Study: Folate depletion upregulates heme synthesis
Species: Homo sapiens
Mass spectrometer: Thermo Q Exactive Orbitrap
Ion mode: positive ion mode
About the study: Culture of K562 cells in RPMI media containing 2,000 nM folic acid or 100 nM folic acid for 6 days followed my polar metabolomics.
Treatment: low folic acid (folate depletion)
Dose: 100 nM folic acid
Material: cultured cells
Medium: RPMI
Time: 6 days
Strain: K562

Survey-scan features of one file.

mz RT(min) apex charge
78.897 11.18 1.2e5 -
318.093 11.18 1.1e5 -
364.066 11.18 1.1e5 -
457.109 11.22 2.6e5 -
134.045 11.22 2.4e5 -
316.078 11.22 1.3e5 -
319.161 11.22 1.2e5 -
221.999 11.22 1.1e5 -
343.054 11.26 8.2e5 1
110.035 11.26 6.2e5 -
828.591 11.26 5.3e5 -
287.087 11.26 4.9e5 -
261.037 11.26 3.9e5 -
710.794 11.26 2.7e5 -
993.507 11.26 2.4e5 -
199.033 11.26 1.9e5 -
831.920 11.26 1.7e5 -
241.082 11.26 1.3e5 -
712.220 11.29 1.1e6 -
631.171 11.29 7.6e5 1
679.205 11.29 7.0e5 1
712.650 11.29 6.6e5 -
283.019 11.29 5.0e5 -
408.162 11.29 4.6e5 1
127.039 11.29 4.6e5 -
711.934 11.29 4.5e5 1
225.016 11.29 4.1e5 -
330.093 11.29 3.8e5 1
712.793 11.29 3.3e5 -
158.045 11.29 3.2e5 -
623.068 11.29 2.8e5 -
623.944 11.29 2.3e5 -
993.707 11.29 2.3e5 -
128.045 11.29 2.2e5 -
207.006 11.29 2.0e5 -
269.077 11.29 1.8e5 -
415.098 11.29 1.7e5 -
214.180 11.29 1.1e5 -
334.077 11.29 1.1e5 -
278.063 11.29 1.1e5 -
996.505 11.29 1.0e5 -
712.506 11.33 9.4e5 -
712.077 11.33 8.0e5 -
187.000 11.33 7.6e5 -
623.569 11.33 6.8e5 -
397.097 11.33 4.4e5 -
140.995 11.33 4.0e5 -
830.589 11.33 3.3e5 3
449.077 11.33 2.8e5 -
380.082 11.33 2.7e5 -
208.982 11.33 1.9e5 -
830.421 11.33 1.8e5 3
993.307 11.33 1.8e5 -
299.051 11.33 1.6e5 -
242.077 11.33 1.3e5 -
281.098 11.33 1.0e5 -
244.093 11.33 1.0e5 -
623.319 11.37 9.9e5 -
623.193 11.37 7.3e5 2
243.026 11.37 6.7e5 -
713.219 11.37 1.4e5 -
996.706 11.37 1.3e5 -
406.062 11.40 2.7e5 -
623.819 11.40 2.6e5 -
404.026 11.40 1.4e5 -
260.053 11.40 1.0e5 -
157.025 11.44 5.6e5 -
121.003 11.44 1.6e5 -
410.094 11.44 1.1e5 -
139.014 11.44 1.1e5 -
163.133 11.44 1.1e5 -
712.363 11.47 1.3e6 -
623.443 11.47 9.0e5 -
484.277 11.47 4.6e5 1
339.264 11.47 3.6e5 1
257.077 11.47 2.7e5 -
284.197 11.47 2.3e5 -
831.257 11.47 2.1e5 -
314.048 11.47 1.6e5 -
271.056 11.47 1.4e5 -
292.066 11.47 1.2e5 -
313.064 11.47 1.0e5 -
263.087 11.51 4.3e5 -
181.009 11.51 2.3e5 -
262.139 11.51 2.1e5 -
197.092 11.51 1.9e5 -
330.043 11.51 1.3e5 -
290.146 11.55 5.7e5 -
290.098 11.55 3.2e5 -
323.069 11.55 1.7e5 -
278.098 11.55 1.7e5 -
325.088 11.55 1.4e5 -
175.144 11.58 1.3e5 -
351.067 11.62 1.2e6 1
340.081 11.62 1.2e6 1
362.063 11.62 1.4e5 -
329.060 11.66 1.5e5 -
330.073 11.66 1.4e5 -
349.088 11.66 9.9e4 -
139.087 11.69 6.2e5 1
